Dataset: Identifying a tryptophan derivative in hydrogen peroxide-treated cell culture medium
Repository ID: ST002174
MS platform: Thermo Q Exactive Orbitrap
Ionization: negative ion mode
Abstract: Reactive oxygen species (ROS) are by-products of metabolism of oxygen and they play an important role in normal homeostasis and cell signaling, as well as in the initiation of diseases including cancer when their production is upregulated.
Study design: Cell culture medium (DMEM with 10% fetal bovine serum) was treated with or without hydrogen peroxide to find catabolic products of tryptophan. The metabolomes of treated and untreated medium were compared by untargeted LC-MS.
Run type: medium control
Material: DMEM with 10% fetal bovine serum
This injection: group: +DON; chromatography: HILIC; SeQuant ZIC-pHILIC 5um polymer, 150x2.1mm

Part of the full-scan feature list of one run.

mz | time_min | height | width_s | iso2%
110.975 | 9.92 | 2.6e4 | 17 | -
415.982 | 9.92 | 2.3e4 | 10 | -
384.967 | 9.94 | 1.6e5 | 21 | 7
74.993 | 9.94 | 1.3e5 | 82 | -
159.067 | 9.94 | 7.8e4 | 20 | -
186.020 | 9.94 | 7.4e4 | 11 | -
248.021 | 9.94 | 5.1e4 | 11 | -
195.855 | 9.94 | 2.8e4 | 6 | -
351.067 | 9.94 | 2.7e4 | 9 | -
270.003 | 9.94 | 2.5e4 | 10 | -
226.013 | 9.94 | 2.1e4 | 10 | -
96.976 | 9.96 | 2.0e5 | 17 | -
170.052 | 9.96 | 1.6e5 | 11 | -
125.899 | 9.96 | 1.3e5 | 23 | -
232.983 | 9.96 | 1.2e5 | 13 | -
176.825 | 9.96 | 1.2e5 | 8 | -
173.830 | 9.96 | 1.1e5 | 4 | -
171.833 | 9.96 | 7.7e4 | 6 | -
125.898 | 9.96 | 7.5e4 | 24 | -
94.996 | 9.96 | 6.4e4 | 13 | -
204.031 | 9.96 | 5.1e4 | 11 | -
127.896 | 9.96 | 4.4e4 | 23 | -
197.852 | 9.96 | 3.2e4 | 7 | -
272.976 | 9.96 | 2.7e4 | 13 | -
94.992 | 9.98 | 4.8e4 | 225 | -
398.030 | 9.98 | 3.2e4 | 9 | -
462.945 | 9.98 | 3.2e4 | 27 | -
191.055 | 9.98 | 3.1e4 | 15 | -
221.997 | 10.01 | 9.3e4 | 8 | -
149.046 | 10.01 | 5.2e4 | 11 | -
173.083 | 10.01 | 3.7e4 | 14 | -
223.994 | 10.01 | 3.1e4 | 7 | -
180.925 | 10.01 | 2.3e4 | 6 | -
145.051 | 10.03 | 2.0e5 | 6 | -
71.013 | 10.03 | 1.2e5 | 14 | -
157.051 | 10.03 | 7.8e4 | 16 | -
132.953 | 10.03 | 7.4e4 | 6 | -
171.067 | 10.03 | 7.3e4 | 14 | -
175.062 | 10.03 | 6.1e4 | 16 | -
175.828 | 10.03 | 6.1e4 | 11 | -
178.822 | 10.03 | 3.3e4 | 12 | -
230.916 | 10.03 | 2.8e4 | 8 | -
172.871 | 10.03 | 2.8e4 | 10 | -
167.836 | 10.06 | 1.8e5 | 10 | -
169.833 | 10.06 | 1.5e5 | 10 | -
268.960 | 10.06 | 1.0e5 | 8 | -
270.957 | 10.06 | 3.7e4 | 10 | -
172.788 | 10.06 | 2.7e4 | 10 | -
184.062 | 10.06 | 2.7e4 | 17 | -
201.077 | 10.06 | 2.6e4 | 13 | -
197.807 | 10.08 | 1.0e5 | 15 | -
199.804 | 10.08 | 4.8e4 | 13 | -
152.938 | 10.08 | 2.8e4 | 10 | -
326.919 | 10.08 | 2.7e4 | 7 | -
268.901 | 10.10 | 1.1e5 | 11 | -
195.810 | 10.10 | 8.0e4 | 17 | -
91.039 | 10.10 | 5.9e4 | 7 | -
76.958 | 10.10 | 4.7e4 | 17 | -
270.899 | 10.10 | 4.7e4 | 11 | -
215.056 | 10.10 | 2.9e4 | 13 | -
141.030 | 10.10 | 2.3e4 | 8 | -
283.030 | 10.10 | 2.1e4 | 13 | -
287.912 | 10.13 | 2.2e5 | 14 | 37
155.910 | 10.13 | 2.1e5 | 9 | 84
134.894 | 10.13 | 1.9e5 | 20 | -
212.928 | 10.13 | 1.9e5 | 13 | -
132.953 | 10.13 | 1.7e5 | 11 | -
189.076 | 10.13 | 6.7e4 | 16 | -
136.891 | 10.13 | 5.8e4 | 18 | -
290.906 | 10.13 | 5.6e4 | 16 | -
254.882 | 10.13 | 4.8e4 | 7 | -
217.071 | 10.13 | 3.9e4 | 8 | -
118.917 | 10.13 | 3.9e4 | 10 | -
119.946 | 10.13 | 3.8e4 | 13 | -
159.904 | 10.13 | 3.7e4 | 7 | -
252.884 | 10.13 | 3.7e4 | 8 | -
182.929 | 10.13 | 3.6e4 | 7 | -
118.951 | 10.13 | 3.4e4 | 21 | -
210.986 | 10.13 | 3.0e4 | 6 | -
230.904 | 10.13 | 2.8e4 | 10 | -
147.029 | 10.13 | 2.7e4 | 40 | -
131.956 | 10.13 | 2.6e4 | 16 | -
346.879 | 10.13 | 2.3e4 | 10 | -
179.034 | 10.13 | 2.2e4 | 32 | -
205.071 | 10.13 | 2.1e4 | 19 | -
336.899 | 10.15 | 2.3e5 | 20 | 14
364.889 | 10.15 | 1.6e5 | 13 | 40
74.961 | 10.15 | 1.2e5 | 18 | -
150.886 | 10.15 | 1.0e5 | 14 | -
247.040 | 10.15 | 9.2e4 | 22 | -
233.924 | 10.15 | 8.9e4 | 17 | -
390.886 | 10.15 | 8.1e4 | 19 | 46
268.801 | 10.15 | 7.5e4 | 14 | -
234.921 | 10.15 | 6.8e4 | 13 | -
335.902 | 10.15 | 5.5e4 | 20 | -
363.023 | 10.15 | 4.9e4 | 13 | -
414.876 | 10.15 | 4.7e4 | 16 | -
270.798 | 10.15 | 4.7e4 | 11 | -
315.905 | 10.15 | 4.6e4 | 22 | -
154.880 | 10.15 | 3.9e4 | 16 | -
212.883 | 10.15 | 3.1e4 | 11 | -
246.047 | 10.15 | 3.0e4 | 19 | -
434.893 | 10.15 | 2.8e4 | 19 | -
210.875 | 10.15 | 2.6e4 | 11 | -
389.890 | 10.15 | 2.3e4 | 16 | -
331.919 | 10.17 | 2.3e5 | 23 | -
179.055 | 10.17 | 1.1e5 | 10 | -
326.065 | 10.17 | 6.5e4 | 11 | -
284.049 | 10.17 | 6.4e4 | 11 | -
210.842 | 10.17 | 4.5e4 | 14 | -
338.063 | 10.17 | 4.4e4 | 11 | -
266.804 | 10.17 | 4.3e4 | 11 | -
161.056 | 10.17 | 4.1e4 | 11 | -
318.078 | 10.17 | 3.3e4 | 10 | -
96.959 | 10.17 | 3.0e4 | 34 | -
396.865 | 10.17 | 2.8e4 | 19 | -
212.839 | 10.17 | 2.4e4 | 11 | -
284.111 | 10.17 | 2.1e4 | 12 | -
250.093 | 10.20 | 2.2e5 | 11 | -
96.921 | 10.20 | 1.8e5 | 31 | -
152.883 | 10.20 | 9.1e4 | 17 | -
290.077 | 10.20 | 6.6e4 | 10 | -
290.088 | 10.20 | 6.6e4 | 14 | -
286.070 | 10.20 | 6.0e4 | 10 | -
134.057 | 10.20 | 4.9e4 | 9 | -
208.881 | 10.20 | 3.3e4 | 16 | -
262.784 | 10.20 | 2.8e4 | 14 | -
245.114 | 10.20 | 2.1e4 | 17 | -
160.061 | 10.22 | 2.4e5 | 12 | -
316.080 | 10.22 | 9.1e4 | 12 | -
406.903 | 10.22 | 5.9e4 | 16 | 20
236.077 | 10.22 | 5.1e4 | 10 | -
165.071 | 10.22 | 5.1e4 | 10 | -
134.883 | 10.22 | 4.8e4 | 17 | -
204.825 | 10.22 | 4.6e4 | 14 | -
236.114 | 10.22 | 4.5e4 | 10 | -
384.078 | 10.22 | 4.0e4 | 13 | -
260.918 | 10.22 | 3.5e4 | 22 | -
202.828 | 10.22 | 3.4e4 | 13 | -
138.874 | 10.22 | 3.3e4 | 9 | -
157.036 | 10.22 | 2.8e4 | 12 | -
321.091 | 10.22 | 2.7e4 | 12 | -
206.822 | 10.22 | 2.4e4 | 12 | -
146.866 | 10.25 | 2.2e5 | 19 | -
144.869 | 10.25 | 2.1e5 | 21 | -
311.912 | 10.25 | 1.7e5 | 23 | -
248.054 | 10.25 | 8.1e4 | 42 | -
145.051 | 10.25 | 8.0e4 | 20 | -
110.898 | 10.25 | 4.6e4 | 35 | -
440.873 | 10.25 | 3.3e4 | 17 | -
136.876 | 10.25 | 3.3e4 | 15 | -
207.068 | 10.25 | 2.9e4 | 12 | -
178.071 | 10.25 | 2.3e4 | 10 | -
439.876 | 10.25 | 2.1e4 | 16 | -
246.057 | 10.27 | 2.3e5 | 48 | -
165.040 | 10.27 | 1.1e5 | 13 | -
148.863 | 10.27 | 6.9e4 | 19 | -
108.901 | 10.27 | 6.2e4 | 50 | -
316.902 | 10.27 | 3.1e4 | 23 | -
236.928 | 10.27 | 2.9e4 | 24 | -
387.092 | 10.27 | 2.2e4 | 7 | -
110.933 | 10.27 | 2.1e4 | 23 | -
98.983 | 10.29 | 9.4e4 | 22 | -
412.073 | 10.29 | 5.1e4 | 12 | -
380.906 | 10.29 | 3.8e4 | 21 | -
191.067 | 10.29 | 3.7e4 | 23 | -
133.886 | 10.29 | 3.4e4 | 19 | -
202.928 | 10.29 | 2.6e4 | 21 | -
308.196 | 10.29 | 2.4e4 | 12 | -
92.943 | 10.29 | 2.4e4 | 28 | -
95.032 | 10.29 | 2.2e4 | 21 | -
278.928 | 10.29 | 2.1e4 | 21 | -
275.935 | 10.32 | 5.4e4 | 22 | -
96.951 | 10.34 | 2.3e5 | 10 | -
234.931 | 10.34 | 7.8e4 | 19 | -
259.921 | 10.34 | 4.4e4 | 25 | -
199.953 | 10.34 | 3.3e4 | 24 | -
92.911 | 10.34 | 2.3e4 | 28 | -
276.932 | 10.37 | 1.9e5 | 22 | -
346.891 | 10.37 | 7.7e4 | 16 | -
257.925 | 10.37 | 7.1e4 | 23 | -
92.024 | 10.37 | 6.6e4 | 27 | -
253.942 | 10.37 | 3.6e4 | 19 | -
348.889 | 10.37 | 3.2e4 | 15 | -
277.931 | 10.37 | 3.1e4 | 23 | -
198.934 | 10.37 | 3.0e4 | 40 | -
200.951 | 10.37 | 2.7e4 | 16 | -
254.938 | 10.39 | 9.1e4 | 22 | -
251.945 | 10.39 | 5.7e4 | 21 | -
197.957 | 10.42 | 8.2e4 | 19 | -
233.934 | 10.42 | 2.2e4 | 21 | -
200.931 | 10.45 | 4.9e4 | 29 | -
196.064 | 10.45 | 3.8e4 | 50 | -
193.014 | 10.49 | 2.6e4 | 12 | -
78.918 | 10.52 | 5.2e4 | 50 | -
318.010 | 10.52 | 3.9e4 | 11 | -
113.007 | 10.52 | 3.4e4 | 17 | -
275.054 | 10.55 | 1.2e5 | 32 | -
80.916 | 10.55 | 7.8e4 | 53 | -
174.985 | 10.55 | 5.5e4 | 38 | -
277.051 | 10.55 | 4.4e4 | 24 | -
112.962 | 10.55 | 3.6e4 | 22 | -
97.021 | 10.55 | 3.5e4 | 13 | -
78.958 | 10.55 | 3.0e4 | 10 | -
320.007 | 10.55 | 3.0e4 | 6 | -
135.894 | 10.55 | 2.7e4 | 11 | -
628.519 | 10.55 | 2.1e4 | 11 | -
156.042 | 10.57 | 2.3e5 | 15 | -
158.039 | 10.57 | 7.7e4 | 16 | -
243.027 | 10.57 | 5.2e4 | 13 | -
246.978 | 10.57 | 5.1e4 | 10 | -
80.824 | 10.57 | 3.9e4 | 11 | -
133.050 | 10.57 | 3.1e4 | 28 | -
80.974 | 10.57 | 2.9e4 | 26 | -
387.992 | 10.57 | 2.3e4 | 19 | -
354.025 | 10.57 | 2.2e4 | 17 | -
96.951 | 10.60 | 2.2e5 | 13 | -
91.966 | 10.60 | 1.0e5 | 12 | -
214.048 | 10.60 | 5.6e4 | 47 | -
113.006 | 10.60 | 4.9e4 | 36 | -
96.917 | 10.60 | 4.4e4 | 23 | -
228.064 | 10.60 | 4.3e4 | 22 | -
396.046 | 10.60 | 3.6e4 | 19 | -
336.022 | 10.60 | 3.4e4 | 16 | -
323.093 | 10.60 | 2.7e4 | 12 | -
468.105 | 10.60 | 2.7e4 | 8 | -
291.800 | 10.60 | 2.6e4 | 10 | -
226.048 | 10.63 | 1.7e5 | 12 | -
350.031 | 10.63 | 1.7e5 | 22 | -
152.995 | 10.63 | 8.9e4 | 16 | -
294.161 | 10.63 | 7.6e4 | 10 | -
317.112 | 10.63 | 6.4e4 | 14 | -
585.153 | 10.63 | 4.2e4 | 10 | -
519.987 | 10.63 | 3.2e4 | 19 | -
338.020 | 10.63 | 2.9e4 | 13 | -
204.033 | 10.63 | 2.8e4 | 11 | -
607.135 | 10.63 | 2.1e4 | 10 | -
299.985 | 10.66 | 2.3e5 | 17 | -
214.976 | 10.66 | 2.1e5 | 10 | -
356.983 | 10.66 | 2.1e5 | 16 | -
199.970 | 10.66 | 1.9e5 | 20 | -
329.483 | 10.66 | 1.3e5 | 17 | -
113.988 | 10.66 | 9.3e4 | 25 | -
125.000 | 10.66 | 9.2e4 | 17 | -
515.994 | 10.66 | 7.8e4 | 16 | -
347.075 | 10.66 | 7.7e4 | 36 | -
352.989 | 10.66 | 7.2e4 | 16 | -
243.086 | 10.66 | 6.9e4 | 12 | -
216.973 | 10.66 | 6.5e4 | 7 | -
70.956 | 10.66 | 6.1e4 | 25 | -
806.280 | 10.66 | 5.9e4 | 14 | -
517.990 | 10.66 | 5.7e4 | 19 | -
181.026 | 10.66 | 5.2e4 | 14 | -
95.985 | 10.66 | 5.2e4 | 22 | -
381.052 | 10.66 | 5.1e4 | 11 | -
472.136 | 10.66 | 5.0e4 | 14 | -
72.953 | 10.66 | 4.9e4 | 22 | -
70.934 | 10.66 | 4.8e4 | 12 | -
328.049 | 10.66 | 4.6e4 | 11 | -
208.040 | 10.66 | 4.3e4 | 14 | -
243.077 | 10.66 | 4.2e4 | 17 | -
319.091 | 10.66 | 4.1e4 | 14 | -
72.931 | 10.66 | 4.0e4 | 12 | -
140.001 | 10.66 | 4.0e4 | 30 | -
330.046 | 10.66 | 3.9e4 | 12 | -
354.073 | 10.66 | 3.8e4 | 10 | -
383.050 | 10.66 | 3.6e4 | 12 | -
167.011 | 10.66 | 3.5e4 | 11 | -
73.267 | 10.66 | 3.3e4 | 11 | -
898.733 | 10.66 | 3.2e4 | 22 | -
231.098 | 10.66 | 3.0e4 | 23 | -
195.100 | 10.66 | 3.0e4 | 14 | -
279.349 | 10.66 | 3.0e4 | 26 | -
353.552 | 10.66 | 2.6e4 | 19 | -
125.041 | 10.66 | 2.5e4 | 10 | -
419.356 | 10.66 | 2.5e4 | 8 | -
302.981 | 10.66 | 2.5e4 | 12 | -
125.040 | 10.66 | 2.4e4 | 11 | -
164.892 | 10.66 | 2.3e4 | 8 | -
328.484 | 10.69 | 1.1e5 | 16 | -
330.481 | 10.69 | 1.1e5 | 16 | -
407.989 | 10.69 | 1.1e5 | 16 | -
352.028 | 10.69 | 1.1e5 | 22 | -
358.980 | 10.69 | 1.0e5 | 14 | -
466.984 | 10.69 | 8.7e4 | 16 | -
331.480 | 10.69 | 8.2e4 | 14 | -
355.985 | 10.69 | 8.0e4 | 11 | -
436.488 | 10.69 | 5.1e4 | 14 | -
241.072 | 10.69 | 4.4e4 | 17 | -
118.482 | 10.69 | 4.1e4 | 13 | -
405.992 | 10.69 | 4.0e4 | 11 | -
382.486 | 10.69 | 3.5e4 | 12 | -
461.776 | 10.69 | 3.2e4 | 22 | -
226.271 | 10.69 | 2.8e4 | 28 | -
100.565 | 10.69 | 2.3e4 | 31 | -
332.479 | 10.69 | 2.1e4 | 16 | -
108.919 | 10.71 | 2.3e5 | 17 | -
106.922 | 10.71 | 2.2e5 | 17 | -
291.981 | 10.71 | 2.0e5 | 7 | 33
460.993 | 10.71 | 1.9e5 | 16 | -
168.042 | 10.71 | 1.9e5 | 15 | -
305.977 | 10.71 | 1.9e5 | 14 | -
354.986 | 10.71 | 1.8e5 | 16 | -
252.973 | 10.71 | 1.4e5 | 16 | -
165.040 | 10.71 | 1.4e5 | 17 | -
409.987 | 10.71 | 1.2e5 | 14 | -
91.966 | 10.71 | 1.1e5 | 9 | -
127.942 | 10.71 | 1.1e5 | 20 | -
100.970 | 10.71 | 8.1e4 | 44 | -
146.966 | 10.71 | 8.0e4 | 14 | -
411.983 | 10.71 | 7.6e4 | 17 | -
110.916 | 10.71 | 6.8e4 | 16 | -
458.996 | 10.71 | 6.5e4 | 14 | -
178.949 | 10.71 | 6.1e4 | 25 | -
327.486 | 10.71 | 6.0e4 | 11 | -
78.958 | 10.71 | 5.9e4 | 12 | -
180.946 | 10.71 | 4.2e4 | 17 | -
80.824 | 10.71 | 4.2e4 | 9 | -
413.981 | 10.71 | 4.0e4 | 7 | -
307.974 | 10.71 | 4.0e4 | 16 | -
383.485 | 10.71 | 3.6e4 | 11 | -
114.752 | 10.71 | 3.5e4 | 14 | -
233.950 | 10.71 | 3.3e4 | 16 | -
116.995 | 10.71 | 3.0e4 | 20 | -
195.002 | 10.71 | 2.9e4 | 12 | -
489.492 | 10.71 | 2.7e4 | 15 | -
157.135 | 10.71 | 2.6e4 | 12 | -
159.065 | 10.73 | 2.0e5 | 23 | -
98.948 | 10.73 | 1.3e5 | 12 | -
242.012 | 10.73 | 1.1e5 | 12 | -
105.018 | 10.73 | 6.8e4 | 16 | -
176.952 | 10.73 | 6.4e4 | 14 | -
156.066 | 10.73 | 6.4e4 | 26 | -
99.008 | 10.73 | 6.1e4 | 24 | -
231.953 | 10.73 | 6.0e4 | 19 | -
185.081 | 10.73 | 4.7e4 | 31 | -
513.996 | 10.73 | 4.6e4 | 19 | -
468.981 | 10.73 | 4.5e4 | 6 | -
129.018 | 10.73 | 4.3e4 | 33 | -
170.081 | 10.73 | 4.0e4 | 14 | -
628.529 | 10.73 | 3.3e4 | 28 | -
370.089 | 10.73 | 3.1e4 | 12 | -
905.088 | 10.73 | 3.1e4 | 17 | -
408.987 | 10.73 | 3.0e4 | 14 | -
187.002 | 10.73 | 2.4e4 | 35 | -
149.023 | 10.73 | 2.2e4 | 32 | -
100.566 | 10.73 | 2.2e4 | 13 | -
192.089 | 10.75 | 2.3e5 | 12 | -
142.050 | 10.75 | 2.1e5 | 31 | -
130.050 | 10.75 | 1.5e5 | 31 | -
118.026 | 10.75 | 1.3e5 | 12 | -
173.081 | 10.75 | 1.3e5 | 20 | -
103.998 | 10.75 | 1.2e5 | 18 | -
311.128 | 10.75 | 9.4e4 | 12 | -
292.160 | 10.75 | 8.1e4 | 10 | -
144.066 | 10.75 | 7.6e4 | 32 | -
131.070 | 10.75 | 7.5e4 | 40 | -
110.984 | 10.75 | 7.3e4 | 24 | -
176.825 | 10.75 | 6.9e4 | 9 | -
357.982 | 10.75 | 5.4e4 | 14 | -
267.138 | 10.75 | 4.1e4 | 9 | -
229.955 | 10.75 | 3.9e4 | 17 | -
250.093 | 10.75 | 3.4e4 | 11 | -
162.019 | 10.75 | 3.4e4 | 29 | -
349.072 | 10.75 | 2.5e4 | 22 | -
213.077 | 10.75 | 2.4e4 | 16 | -
115.445 | 10.75 | 2.4e4 | 19 | -
205.083 | 10.75 | 2.4e4 | 9 | -
214.953 | 10.75 | 2.2e4 | 15 | -
69.837 | 10.75 | 2.2e4 | 18 | -
88.387 | 10.75 | 2.1e4 | 23 | -
325.126 | 10.78 | 1.8e5 | 12 | -
157.050 | 10.78 | 1.3e5 | 24 | -
350.106 | 10.78 | 1.1e5 | 12 | -
318.042 | 10.78 | 9.7e4 | 13 | -
316.115 | 10.78 | 8.6e4 | 13 | -
127.014 | 10.78 | 7.9e4 | 26 | -
122.063 | 10.78 | 6.0e4 | 9 | -
204.030 | 10.78 | 5.9e4 | 25 | -
307.115 | 10.78 | 5.5e4 | 10 | -
320.039 | 10.78 | 4.4e4 | 13 | -
324.046 | 10.78 | 4.2e4 | 14 | -
180.087 | 10.78 | 3.9e4 | 12 | -
138.019 | 10.78 | 3.6e4 | 24 | -
162.981 | 10.78 | 3.5e4 | 17 | -
353.547 | 10.78 | 2.6e4 | 16 | -
157.133 | 10.78 | 2.3e4 | 31 | -
97.572 | 10.78 | 2.1e4 | 9 | -
122.057 | 10.81 | 1.7e5 | 9 | -
159.037 | 10.81 | 1.5e5 | 9 | -
168.035 | 10.81 | 1.4e5 | 10 | -
98.983 | 10.81 | 1.4e5 | 14 | -
282.065 | 10.81 | 1.3e5 | 18 | -
286.073 | 10.81 | 1.3e5 | 22 | -
161.034 | 10.81 | 7.4e4 | 9 | -
77.027 | 10.81 | 7.1e4 | 9 | -
229.025 | 10.81 | 6.9e4 | 29 | -
234.931 | 10.81 | 4.9e4 | 8 | -
72.008 | 10.81 | 4.6e4 | 11 | -
184.061 | 10.81 | 3.5e4 | 28 | -
